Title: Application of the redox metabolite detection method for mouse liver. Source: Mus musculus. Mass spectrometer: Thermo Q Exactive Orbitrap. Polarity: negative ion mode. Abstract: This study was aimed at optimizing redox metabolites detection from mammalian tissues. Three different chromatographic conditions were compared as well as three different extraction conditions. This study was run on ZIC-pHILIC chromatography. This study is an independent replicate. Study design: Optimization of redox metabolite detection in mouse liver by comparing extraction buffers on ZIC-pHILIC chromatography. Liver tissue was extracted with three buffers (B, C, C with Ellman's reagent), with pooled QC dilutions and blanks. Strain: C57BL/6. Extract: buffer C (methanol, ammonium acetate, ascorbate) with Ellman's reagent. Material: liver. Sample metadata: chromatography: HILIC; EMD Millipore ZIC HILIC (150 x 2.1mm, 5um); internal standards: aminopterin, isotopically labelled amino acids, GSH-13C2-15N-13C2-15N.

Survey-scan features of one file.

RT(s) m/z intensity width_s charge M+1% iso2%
855 257.981 4.3e5 3 1 11 27
855 458.903 1.7e5 5 1 15 47
855 364.991 9.5e4 3 - - -
855 152.989 9.3e4 27 - - -
855 286.060 8.9e4 5 - - -
855 260.993 8.8e4 3 - - -
855 155.000 7.5e4 6 - - -
855 138.986 6.3e4 6 - - -
855 416.947 6.2e4 4 - - -
855 275.013 5.2e4 3 - - -
855 276.987 5.0e4 5 - - -
855 286.919 5.0e4 7 - - -
855 155.993 4.8e4 8 - - -
855 426.938 4.8e4 3 - - -
855 362.994 4.6e4 5 - - -
855 570.999 4.6e4 6 - - -
855 175.017 4.5e4 9 - - -
855 229.987 4.4e4 3 - - -
855 304.061 3.9e4 5 - - -
856 96.978 7.2e4 44 - - -
858 127.077 4.5e4 26 - - -
859 244.167 5.1e4 20 - - -
861 306.986 5.3e5 3 1 11 -
861 128.035 1.6e5 312 - - -
861 259.985 8.3e4 3 - - -
861 258.985 4.2e4 2 - - -
861 260.993 4.1e4 4 - - -
862 297.883 5.6e4 38 - - -
862 143.108 6.0e5 81 - - -
864 174.955 3.8e4 108 - - -
864 239.140 3.8e4 26 - - -
865 198.954 6.4e4 295 - - -
865 146.966 5.5e4 23 - - -
865 112.937 4.8e4 18 - - -
865 123.902 4.1e4 91 - - -
867 162.960 1.5e5 29 - - -
868 257.981 4.7e5 3 1 15 -
868 458.903 1.6e5 3 1 21 59
868 364.991 1.5e5 3 - - -
868 503.055 1.4e5 3 - - -
868 259.984 1.4e5 3 - - -
868 286.060 1.3e5 3 - - -
868 152.989 1.3e5 6 - - -
868 177.029 1.1e5 6 - - -
868 295.885 8.7e4 26 - - -
868 260.993 6.7e4 4 - - -
868 362.993 6.2e4 4 - - -
868 426.937 6.2e4 3 - - -
868 346.056 5.6e4 3 - - -
868 416.948 4.7e4 3 - - -
868 304.061 4.6e4 4 - - -
868 106.996 4.5e4 6 - - -
868 350.975 4.3e4 6 - - -
870 89.024 5.9e5 14 - - -
876 124.007 2.0e5 6 - - -
876 458.903 1.6e5 6 1 16 55
876 351.058 1.5e5 5 1 14 -
876 286.060 1.3e5 5 - - -
876 199.983 1.1e5 8 - - -
876 364.991 1.0e5 5 1 10 -
876 362.994 6.7e4 5 - - -
876 340.125 6.3e4 5 - - -
876 275.013 6.1e4 9 - - -
876 426.938 6.0e4 5 - - -
876 416.948 4.3e4 5 - - -
877 257.982 2.8e5 5 - - -
877 503.055 1.9e5 5 1 19 -
877 259.985 8.8e4 5 - - -
877 304.061 6.3e4 5 - - -
877 332.063 5.1e4 5 - - -
877 276.987 4.1e4 5 - - -
877 195.051 2.2e5 8 - - -
877 570.999 1.5e5 3 - - -
877 346.056 9.6e4 5 - - -
877 152.989 9.0e4 6 - - -
877 171.007 6.6e4 6 - - -
877 138.986 4.8e4 6 - - -
877 133.014 4.4e4 11 - - -
877 359.043 4.3e4 3 - - -
877 106.996 4.1e4 6 - - -
879 140.966 4.4e4 285 - - -
880 121.030 2.8e5 14 - - -
882 257.982 4.8e5 3 1 13 7
882 570.999 1.9e5 5 - - -
882 259.984 1.7e5 3 - - -
882 364.991 1.5e5 3 - - -
882 260.993 1.5e5 4 - - -
882 503.055 1.5e5 3 - - -
882 276.987 8.4e4 4 - - -
882 416.947 7.0e4 3 - - -
882 426.937 6.3e4 3 - - -
882 350.976 6.1e4 6 - - -
882 362.994 5.8e4 3 - - -
882 321.985 5.6e4 5 - - -
882 124.007 1.4e5 8 - - -
883 410.960 6.0e5 21 1 15 7
883 173.105 1.0e5 21 - - -
885 183.113 5.1e4 24 - - -
889 135.971 4.3e5 21 - - -
889 90.971 2.6e5 115 - - -
